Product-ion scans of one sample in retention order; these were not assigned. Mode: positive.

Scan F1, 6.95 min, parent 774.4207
107.048,6
133.068,5
147.074,5
159.081,2
163.074,13
181.084,5
193.083,6
223.134,18
265.124,15
318.226,7
336.227,2
343.153,10
479.269,15
479.292,9
479.358,12
721.380,20
739.374,4
756.425,7
757.395,30
774.410,100

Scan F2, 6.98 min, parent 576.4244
81.070,5
97.100,3
121.100,4
127.117,3
131.048,4
147.117,5
149.023,29
163.144,3
175.148,6
205.087,8
245.224,12
263.236,24
279.158,18
279.238,6
280.165,11
280.263,100
291.095,3
296.262,9
297.266,3
318.237,6
320.257,6

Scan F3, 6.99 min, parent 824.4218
137.059,5
185.061,4
217.085,4
221.059,5
253.085,48
263.235,3
285.112,100
318.242,14
318.260,4
320.245,8
323.125,10
347.127,4
359.121,13
425.197,7
451.151,11
483.176,47
483.206,3
501.177,4
573.294,6
585.247,57
603.253,4
687.311,44
824.421,12

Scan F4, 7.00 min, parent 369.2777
57.072,6
67.057,3
74.098,100
81.072,5
93.072,8
95.088,8
99.083,17
211.149,12
270.199,9
334.281,10
351.255,15

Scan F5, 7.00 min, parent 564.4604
81.071,5
98.983,6
121.101,4
123.116,4
149.020,12
155.050,4
205.192,11
233.190,11
233.221,4
251.195,18
251.210,6
269.212,39
279.164,8
279.220,4
279.231,16
280.268,5
296.256,100
297.255,4

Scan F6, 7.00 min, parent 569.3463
149.024,6
263.232,12
281.263,6
291.191,100
296.264,4
301.139,4
301.152,17

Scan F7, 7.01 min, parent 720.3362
107.089,6
131.053,7
133.065,28
137.059,32
161.062,46
291.104,10
305.087,74
337.104,67
425.201,100
425.287,50
720.339,16

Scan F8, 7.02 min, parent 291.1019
165.065,17
189.079,6
190.074,18
191.086,25
192.090,6
201.064,17
202.075,100
203.086,56
205.058,13
213.070,7
215.079,12
219.079,36
220.087,24
227.078,14
229.057,14
230.081,12
231.078,100
232.089,21
234.062,9
241.059,20
247.076,24
248.079,71
258.069,8
259.073,95
260.079,71
263.099,20
275.071,23
276.071,67

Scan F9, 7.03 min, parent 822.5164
137.061,7
161.061,15
199.077,5
261.221,6
279.234,23
291.103,45
292.104,4
296.258,86
323.128,91
393.156,4
393.179,7
425.196,100
426.191,8
544.286,6
822.507,3

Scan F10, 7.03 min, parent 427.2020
137.059,72
138.064,29
161.061,34
162.063,27
200.084,17
202.080,32
203.085,38
204.090,20
220.091,20
231.080,40
232.086,33
233.089,29
248.084,32
249.088,30
259.078,37
260.084,43
261.086,50
262.095,25
263.103,28
264.109,21
265.112,22
277.085,20
278.085,21
291.101,50
292.107,53
293.106,100
324.131,22
325.137,29

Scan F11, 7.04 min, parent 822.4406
137.058,7
161.061,17
198.187,3
199.077,7
279.146,4
279.230,21
291.104,40
296.260,62
323.129,96
393.173,8
425.197,100

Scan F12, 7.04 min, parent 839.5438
261.221,3
278.250,6
279.233,17
291.104,3
296.259,100
323.128,10
425.197,6

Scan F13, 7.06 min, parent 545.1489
137.060,31
138.063,12
161.060,33
162.063,17
199.076,10
200.079,7
231.081,6
232.085,9
249.087,4
259.076,10
260.081,18
261.087,9
263.108,7
264.109,10
276.078,4
277.082,6
291.102,63
292.106,100
293.113,4
296.138,3
323.128,53
324.132,98
393.167,3
394.174,10
425.200,9
426.200,38
489.162,6
545.150,31

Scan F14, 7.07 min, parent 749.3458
69.034,66
87.044,3
133.062,4
155.070,100
173.083,15
241.104,21
259.118,11
259.134,6
277.124,4
323.128,6
327.141,37
345.150,38
425.206,5
431.195,24
471.259,8
517.224,9
689.310,19
740.823,22
749.345,61

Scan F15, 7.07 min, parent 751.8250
69.036,31
124.992,3
133.087,12
155.072,24
157.083,2
165.090,6
241.110,3
277.214,8
281.099,6
281.117,4
297.059,16
315.070,7
367.145,7
425.204,10
453.181,27
469.173,8
555.154,21
625.249,3
711.304,7
735.504,51
743.318,14
749.351,3
749.840,14
751.820,100

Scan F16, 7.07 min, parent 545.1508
137.059,28
138.062,11
161.058,28
162.062,12
199.074,7
231.076,9
232.083,10
249.087,5
260.080,18
261.084,8
263.104,10
264.108,8
277.075,5
291.102,30
292.105,100
293.104,6
323.121,9
323.135,6
324.128,81
393.173,7
394.171,12
425.192,8
426.199,26
488.141,6
489.160,15
516.164,5
517.152,11
545.144,53

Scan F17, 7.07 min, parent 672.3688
81.051,2
133.066,16
137.052,8
155.113,4
180.064,10
200.196,15
204.089,8
237.159,3
259.088,6
260.082,17
261.080,13
264.119,9
265.152,35
281.266,12
292.128,23
295.133,9
424.111,15
446.216,11
487.156,12
493.300,8
525.295,19
559.306,13
637.403,14
672.371,100

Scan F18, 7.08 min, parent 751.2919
69.037,9
155.066,3
555.177,6
711.309,10
751.300,100

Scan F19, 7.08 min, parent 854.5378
109.101,5
161.061,8
179.072,6
193.085,31
261.222,5
278.246,8
278.263,5
279.233,19
283.095,8
291.102,10
295.160,5
296.259,100
315.120,7
323.128,17
350.207,3
351.121,4
393.165,3
425.196,13
457.229,21
527.247,8
557.237,10
559.260,4
576.315,12
582.282,4
726.416,6
836.409,5
854.531,5

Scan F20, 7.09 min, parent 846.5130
105.069,4
131.051,8
133.065,6
143.056,6
161.060,18
163.081,17
193.085,16
199.082,10
291.099,6
318.245,22
318.307,7
319.243,13
320.254,100
323.127,42
345.115,16
447.186,28
457.221,10
549.240,90

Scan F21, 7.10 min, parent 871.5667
161.061,16
163.076,7
179.072,12
193.085,41
199.075,3
259.074,3
261.220,6
263.124,9
278.247,5
279.233,13
291.102,8
295.158,8
296.259,100
297.256,3
323.130,28
393.172,9
425.195,29
457.219,38
576.317,28

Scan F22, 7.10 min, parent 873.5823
161.061,37
163.077,4
179.071,18
193.087,76
199.073,8
263.127,15
263.233,5
280.265,19
291.104,19
292.111,3
295.158,15
296.260,18
297.268,9
298.256,3
301.146,7
323.129,55
393.173,20
425.197,61
457.222,100
458.222,5
527.262,18
576.317,88
577.322,5
578.332,6

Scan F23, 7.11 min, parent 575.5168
105.070,4
131.050,5
133.065,9
137.060,3
147.045,5
161.061,39
163.074,14
179.070,25
193.086,100
199.076,8
259.079,4
261.219,4
263.127,12
280.269,4
291.104,27
295.151,7
296.258,15
318.237,5
323.126,31
393.169,32
425.188,12
425.212,3
457.214,6
457.241,4

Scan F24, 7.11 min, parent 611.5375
81.072,7
93.069,7
95.085,9
107.084,4
121.101,11
128.146,7
133.104,12
141.126,11
142.130,5
153.125,5
163.078,5
165.162,9
169.123,7
189.168,6
245.226,24
261.221,5
263.240,44
279.230,45
280.227,4
280.240,13
280.264,100
281.266,26
291.108,12
296.260,50
297.261,48
298.259,5
298.270,10
593.429,15

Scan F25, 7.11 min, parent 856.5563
105.071,3
133.064,7
161.060,36
163.076,5
179.179,3
193.085,87
199.073,9
217.080,6
245.225,19
263.128,4
263.236,12
280.263,100
291.091,12
291.107,5
295.157,13
296.254,6
297.259,3
323.128,21
393.173,3
425.197,18
440.321,5
457.221,55
483.180,3
585.250,23
602.391,4
687.329,23
704.448,7
722.438,4

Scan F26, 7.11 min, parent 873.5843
133.067,3
161.060,41
179.069,16
193.086,80
194.091,4
199.076,10
263.132,14
263.241,5
264.126,3
280.263,19
291.102,22
292.102,4
295.155,13
296.259,10
297.261,9
298.263,5
301.180,4
323.129,54
393.171,12
425.194,76
426.198,6
440.315,3
457.220,100
458.222,7
527.260,18
576.318,76
577.317,11
578.315,3

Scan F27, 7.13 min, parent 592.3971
81.070,3
83.086,4
110.105,3
121.102,3
137.132,3
141.125,4
234.227,4
244.211,8
261.223,6
262.224,5
278.250,6
279.232,37
280.236,28
280.262,7
296.258,100
297.259,95

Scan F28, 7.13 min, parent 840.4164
85.065,11
137.058,13
145.084,16
161.058,19
295.095,24
296.261,21
297.260,12
305.112,11
322.121,12
326.110,9
337.104,11
393.112,9
401.129,41
425.135,27
432.139,7
432.156,11
433.158,100
457.157,17
457.179,11
467.144,13
499.174,43
545.153,14
601.243,25
606.242,29
703.265,18
721.321,50
721.355,13
840.419,43

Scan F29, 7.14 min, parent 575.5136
105.071,9
121.104,3
133.065,12
137.061,4
147.040,5
161.059,41
163.076,9
179.069,18
193.086,100
199.075,14
259.077,6
261.216,4
279.231,13
280.276,4
291.101,27
295.145,7
296.256,18
296.271,6
323.128,18
393.166,23
425.189,12
425.204,6
457.222,16
527.253,4
559.378,4

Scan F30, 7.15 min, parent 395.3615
55.056,6
83.084,4
95.085,16
100.112,100
133.061,6
193.092,31
296.252,19
359.296,21

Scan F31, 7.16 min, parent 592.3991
81.070,4
83.086,3
111.083,3
121.101,4
135.115,3
138.096,3
141.126,3
153.126,6
154.129,6
170.119,4
233.220,3
234.236,3
243.212,7
244.214,4
245.226,4
251.231,3
261.225,9
262.223,9
277.217,3
279.231,45
280.233,43
295.341,4
296.257,100
297.260,94

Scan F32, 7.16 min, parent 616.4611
89.061,4
133.084,5
177.112,8
296.256,4
297.259,5
318.243,94
319.245,100
320.254,25
321.257,11
599.446,11
616.466,25

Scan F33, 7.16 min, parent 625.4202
278.242,11
279.229,23
296.258,100
330.178,9

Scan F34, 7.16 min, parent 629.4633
133.065,7
193.087,4
194.099,12
279.235,12
296.258,7
318.243,10
334.197,9
334.219,100
625.377,28
625.406,17

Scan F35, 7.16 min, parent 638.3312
80.051,100
121.099,6
193.085,15
279.239,13
280.268,7
296.256,29
297.261,14
322.275,5
341.314,5
341.335,5

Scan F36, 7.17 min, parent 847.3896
163.073,4
175.037,10
185.054,8
286.114,11
286.137,8
319.229,11
320.116,35
465.190,29
552.281,5
567.250,14
583.241,11
745.294,37
745.333,8
847.395,100

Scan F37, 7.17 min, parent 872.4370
161.060,3
193.086,10
261.223,6
278.242,3
279.232,14
280.239,13
296.110,4
296.259,100
297.263,76
323.130,8
324.123,4
425.205,3
433.158,6
457.234,3
458.214,6
458.240,4
576.315,9
577.334,7

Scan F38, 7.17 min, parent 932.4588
85.064,6
137.135,6
161.059,12
167.109,7
191.072,9
193.094,4
207.066,32
209.083,24
225.071,10
291.110,9
293.137,24
296.256,33
309.130,100
381.115,8
383.157,11
603.270,27
603.291,7
795.324,15

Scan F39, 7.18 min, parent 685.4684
181.083,5
193.079,3
213.159,5
219.148,4
227.172,5
247.146,8
279.233,6
281.222,7
296.259,34
313.148,3
346.223,8
360.228,9
373.195,8
390.224,11
428.288,3
439.348,6
445.326,10
473.308,10
510.373,4
527.332,3
527.364,17
572.367,7
581.389,17
586.391,10
640.443,11
657.444,5
657.493,7
685.470,100

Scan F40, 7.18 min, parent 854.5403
135.120,3
193.083,11
199.084,6
278.247,7
279.236,27
296.260,100
323.127,3
425.196,6
457.220,12
457.247,6
707.443,22

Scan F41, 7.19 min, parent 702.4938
312.219,6
340.262,8
346.221,4
360.224,7
360.239,4
407.289,4
414.281,6
439.327,4
459.297,5
527.357,8
558.403,8
572.367,5
586.401,14
640.450,4
657.471,13
666.592,10
666.615,7
667.614,6
685.461,100

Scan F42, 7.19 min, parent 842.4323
85.064,13
147.045,16
161.059,39
163.075,21
177.048,14
179.070,79
199.074,46
263.127,15
291.101,36
307.097,35
317.136,37
321.108,23
323.128,69
339.118,58
393.165,31
409.161,21
423.176,46
425.190,58
441.195,55
459.199,15
483.174,15
543.266,54
585.233,25
687.301,20
687.326,34
705.333,25
723.342,20
842.432,100

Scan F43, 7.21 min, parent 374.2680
57.072,8
79.059,10
80.051,100
88.077,12
91.053,3
105.072,11
119.083,4
121.062,16
133.061,4
150.107,4
173.084,10
207.064,5
312.328,96
333.163,20
333.175,7
333.190,13

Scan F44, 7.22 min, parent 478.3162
45.038,3
82.075,17
107.050,98
131.106,5
181.089,100
237.153,57
237.173,7
342.332,34
425.362,29
478.316,30

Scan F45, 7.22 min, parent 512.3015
80.052,7
105.071,8
133.066,7
217.109,6
261.159,6
265.075,3
272.236,9
476.322,4
476.344,12
512.306,100

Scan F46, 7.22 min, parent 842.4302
131.049,24
161.059,66
163.074,34
179.071,68
199.074,64
279.118,33
297.112,19
317.143,28
321.111,31
323.128,50
339.123,34
367.114,17
393.170,43
423.179,66
424.183,24
425.193,75
441.197,38
461.192,19
483.176,54
526.252,18
585.242,100
603.240,22
603.269,18
687.281,35
687.308,28
687.335,42
705.311,64
842.433,96

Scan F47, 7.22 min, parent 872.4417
85.063,4
161.058,9
161.068,6
179.069,17
193.086,5
207.065,27
207.074,4
209.086,8
225.072,19
289.132,4
289.154,10
290.161,4
293.131,4
309.111,13
309.135,100
321.108,18
337.108,8
351.116,10
424.180,5
451.140,5
453.199,10
471.196,6
573.289,14
633.272,22
633.306,6
735.356,8
753.355,6
872.446,24

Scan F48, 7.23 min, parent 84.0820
41.041,9
42.037,100
43.056,21
57.938,5
67.989,5

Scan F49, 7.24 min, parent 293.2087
56.968,3
65.044,13
131.088,9
135.081,5
149.100,14
293.205,100

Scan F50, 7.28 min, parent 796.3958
91.054,5
147.048,6
149.057,5
161.058,23
163.078,15
179.070,31
181.089,13
191.067,9
209.080,39
251.090,100
280.266,8
289.085,12
321.110,44
323.124,11
353.142,22
413.167,16
423.181,33
455.206,17
455.216,3
483.205,24
499.310,18
513.199,4
796.392,13

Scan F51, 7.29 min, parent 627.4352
147.081,4
280.264,16
296.262,9
297.250,12
298.271,6
318.240,5
330.173,12
330.337,100
331.334,7
331.350,7
332.342,7
609.336,16
627.440,3

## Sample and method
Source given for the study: unidentified soil organisms
Acquired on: TripleTOF 5600
Study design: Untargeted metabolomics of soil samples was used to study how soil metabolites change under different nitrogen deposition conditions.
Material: soil
Method: positive mode, TripleTOF 5600
Data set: Nitrogen deposition soil samples
Repository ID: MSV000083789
